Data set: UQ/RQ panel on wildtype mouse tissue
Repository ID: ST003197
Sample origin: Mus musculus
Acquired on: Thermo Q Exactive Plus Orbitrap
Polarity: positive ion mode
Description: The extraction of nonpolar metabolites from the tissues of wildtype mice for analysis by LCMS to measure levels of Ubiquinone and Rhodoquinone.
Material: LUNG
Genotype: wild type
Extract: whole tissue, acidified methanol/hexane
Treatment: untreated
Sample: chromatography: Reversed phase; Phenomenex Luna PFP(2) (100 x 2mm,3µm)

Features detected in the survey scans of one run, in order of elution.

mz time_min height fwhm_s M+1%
924.750 8.61 4.3e4 3 -
899.721 8.61 4.0e4 2 -
872.749 8.61 3.4e4 2 -
955.733 8.61 2.4e4 2 -
929.691 8.62 3.8e4 2 -
924.777 8.62 4.9e4 2 -
647.472 8.62 3.5e4 1 63
649.432 8.63 5.5e4 2 -
647.463 8.63 4.5e4 5 49
866.697 8.63 4.0e4 5 -
814.647 8.63 3.7e4 1 -
701.398 8.63 3.7e4 5 -
743.434 8.63 3.3e4 3 -
901.685 8.63 3.1e4 2 -
900.672 8.63 2.8e4 3 -
833.417 8.63 2.8e4 2 -
753.495 8.63 2.8e4 10 -
671.467 8.63 2.4e4 10 -
859.533 8.63 2.4e4 2 -
849.581 8.63 2.3e4 2 -
963.725 8.63 2.6e4 7 -
842.694 8.63 2.8e4 2 -
814.654 8.64 4.1e4 9 -
677.471 8.64 3.7e4 3 -
675.504 8.64 2.5e4 2 -
743.420 8.64 3.2e4 3 -
839.667 8.64 3.0e4 4 -
787.588 8.64 2.8e4 2 -
758.448 8.64 2.3e4 11 -
842.687 8.64 3.8e4 3 -
959.712 8.64 2.8e4 8 -
709.506 8.64 5.4e4 21 -
932.683 8.64 3.9e4 13 -
766.524 8.64 3.1e4 35 -
916.688 8.64 3.0e4 2 -
811.593 8.64 2.7e4 3 -
609.356 8.64 2.7e4 14 -
950.676 8.64 2.6e4 1 -
821.592 8.64 2.5e4 7 -
801.467 8.64 2.4e4 4 -
